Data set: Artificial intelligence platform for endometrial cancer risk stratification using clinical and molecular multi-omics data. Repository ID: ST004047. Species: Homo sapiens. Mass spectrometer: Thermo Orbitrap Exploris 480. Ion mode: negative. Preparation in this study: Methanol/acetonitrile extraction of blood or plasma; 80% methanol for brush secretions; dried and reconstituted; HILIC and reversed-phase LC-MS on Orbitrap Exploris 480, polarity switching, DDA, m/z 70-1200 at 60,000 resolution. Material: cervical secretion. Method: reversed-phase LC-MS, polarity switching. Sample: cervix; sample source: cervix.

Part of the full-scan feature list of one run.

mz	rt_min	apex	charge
460.959	0.66	5.1e6	-
690.993	0.66	4.5e6	-
378.956	0.66	4.4e6	-
528.985	0.66	4.2e6	-
280.978	0.67	1.7e7	1
338.937	0.67	1.7e7	1
256.934	0.67	1.0e7	-
198.975	0.67	4.6e6	-
168.028	0.67	4.2e6	-
480.896	0.67	3.2e6	-
436.914	0.67	3.1e6	-
92.928	0.68	1.4e8	-
94.925	0.68	9.1e7	-
96.922	0.68	1.6e7	-
292.845	0.68	1.4e7	-
316.890	0.68	1.4e7	-
314.893	0.68	1.4e7	-
290.848	0.68	1.1e7	-
232.890	0.68	8.1e6	-
210.842	0.68	7.1e6	-
234.887	0.68	7.1e6	-
294.842	0.68	7.0e6	-
396.896	0.68	6.7e6	-
258.931	0.68	6.2e6	-
398.893	0.68	6.0e6	-
208.845	0.68	5.4e6	-
308.819	0.68	4.6e6	-
318.887	0.68	4.4e6	-
374.848	0.68	4.3e6	-
332.864	0.68	4.3e6	-
330.867	0.68	4.1e6	-
354.911	0.68	3.6e6	-
206.010	0.70	8.6e6	-
179.056	0.70	8.0e6	1
227.065	0.70	3.2e6	-
124.007	0.71	7.7e7	1
181.966	0.71	1.6e7	1
203.020	0.71	4.6e6	-
79.957	0.71	4.4e6	-
145.062	0.72	1.1e7	1
215.033	0.73	1.7e7	1
225.986	0.73	3.9e6	-
132.030	0.73	3.3e6	-
152.002	0.74	3.2e7	1
377.085	0.74	3.0e7	1
539.138	0.74	2.6e7	1
146.046	0.74	2.1e7	1
300.039	0.74	8.5e6	1
88.040	0.74	4.9e6	-
256.059	0.74	3.3e6	-
357.839	0.74	3.2e6	-
266.804	0.75	1.5e7	-
135.030	0.75	1.3e7	1
272.795	0.75	4.8e6	-
199.038	0.75	4.6e6	-
87.009	0.75	4.4e6	-
150.887	0.75	4.0e6	-
518.606	0.75	3.7e6	-
179.842	0.75	3.6e6	-
576.565	0.75	3.4e6	-
328.756	0.75	3.1e6	-
126.905	0.76	5.5e7	-
160.842	0.76	4.4e7	1
268.801	0.76	2.4e7	-
270.798	0.76	1.5e7	-
701.191	0.76	1.0e7	1
284.775	0.76	7.4e6	-
286.772	0.76	5.4e6	-
282.778	0.76	4.7e6	-
108.902	0.76	4.4e6	-
326.759	0.76	4.0e6	-
173.057	0.76	4.0e6	-
444.674	0.76	3.2e6	-
164.836	0.77	1.5e7	1
308.099	0.77	7.1e6	1
152.884	0.77	3.7e6	-
193.815	0.78	5.1e6	-
207.051	0.78	3.7e6	1
460.648	0.78	3.6e6	-
110.899	0.78	3.4e6	-
197.808	0.80	1.0e8	1
195.811	0.80	7.9e7	-
201.802	0.80	1.0e7	1
133.014	0.80	7.1e6	1
177.845	0.80	3.8e6	-
134.895	0.80	3.6e6	-
183.016	0.81	7.1e6	-
166.018	0.81	5.1e6	-
96.970	0.81	4.0e6	-
89.024	0.82	7.4e8	1
87.009	0.82	6.5e6	-
167.021	0.83	1.1e8	1
199.805	0.83	5.0e7	-
611.144	0.83	3.5e7	1
323.028	0.83	1.7e7	1
146.983	0.83	1.5e7	1
128.035	0.83	1.3e7	1
346.056	0.83	1.1e7	-
633.126	0.83	1.0e7	1
655.108	0.83	5.7e6	1
174.041	0.83	5.3e6	1
213.889	0.83	4.9e6	-
540.054	0.83	4.0e6	1
677.090	0.83	3.5e6	1
267.073	0.83	3.3e6	-
729.953	0.83	3.3e6	1
125.873	0.83	3.2e6	-
944.886	0.83	3.2e6	1
89.024	0.84	8.8e8	1
855.849	0.84	2.0e8	1
124.007	0.84	1.1e7	-
95.095	0.84	8.5e6	-
913.807	0.84	7.0e6	1
909.904	0.84	5.1e6	1
117.019	0.85	6.6e6	-
78.959	0.86	6.3e6	-
103.040	0.88	1.4e7	1
96.960	0.88	6.9e6	-
112.986	0.88	4.2e6	-
134.895	0.88	3.7e6	-
191.020	0.90	4.6e6	1
96.970	0.93	8.1e6	-
78.959	0.93	7.5e6	-
126.905	0.94	1.7e7	-
78.959	0.95	6.4e6	-
112.985	0.97	1.8e8	1
248.960	0.97	9.8e6	-
255.822	1.06	5.5e6	-
257.819	1.06	5.4e6	-
89.024	1.07	1.2e8	1
201.038	1.12	3.4e6	1
92.928	1.17	3.2e6	-
130.087	1.18	4.1e6	1
167.021	1.21	1.9e7	1
78.959	1.21	3.3e6	-
248.960	1.22	3.1e7	1
152.978	1.23	4.4e6	1
384.935	1.23	3.2e6	1
633.126	1.26	8.4e6	1
655.109	1.26	4.3e6	1
306.067	1.26	3.5e6	2
305.069	1.27	4.1e7	2
611.144	1.27	3.0e7	1
316.060	1.27	4.1e6	2
96.970	1.31	4.0e6	-
201.025	1.38	6.0e6	-
89.024	1.41	9.6e6	-
141.017	1.42	1.5e7	-
346.056	1.47	1.0e7	1
103.040	1.47	6.0e6	1
606.074	1.47	5.1e6	1
96.970	1.47	3.2e6	-
302.534	1.48	4.2e6	1
565.048	1.52	4.3e6	-
540.054	1.58	1.1e7	1
267.073	1.58	8.0e6	1
91.030	1.58	4.7e6	1
96.960	1.62	2.0e7	-
164.072	1.69	1.5e7	1
246.075	1.69	3.4e6	1
96.960	1.93	2.6e7	-
96.960	2.09	2.2e7	-
855.849	2.12	5.3e6	1
819.873	2.13	3.5e6	1
879.893	2.15	1.1e7	1
89.024	2.18	4.0e6	-
96.960	2.29	1.9e7	-
96.960	2.35	1.9e7	-
89.024	2.41	3.9e6	-
96.960	2.50	1.6e7	-
89.024	2.52	3.7e6	-
217.003	2.61	1.6e7	-
879.893	2.75	6.9e7	1
882.865	2.75	3.3e6	-
97.767	2.75	3.3e6	-
819.872	2.77	2.0e7	1
855.849	2.77	1.8e7	1
865.877	2.77	4.0e6	-
89.024	2.77	3.8e6	-
96.960	2.78	1.4e7	-
141.017	2.80	1.7e7	-
89.024	2.87	3.6e6	-
116.928	2.88	3.4e6	-
116.928	2.92	3.1e6	-
89.024	2.93	3.4e6	-
89.024	2.96	3.5e6	-
96.960	3.11	9.1e6	-
116.929	3.11	3.6e6	-
89.024	3.14	3.4e6	-
134.047	3.22	4.9e6	1
89.024	3.28	3.6e6	-
116.929	3.29	3.7e6	-
96.960	3.33	6.5e6	-
232.975	3.35	1.0e7	-
116.929	3.35	4.1e6	-
89.024	3.38	4.0e6	-
203.083	3.45	1.0e7	1
96.960	3.45	7.4e6	-
855.849	3.45	3.4e6	1
96.960	3.54	7.6e6	-
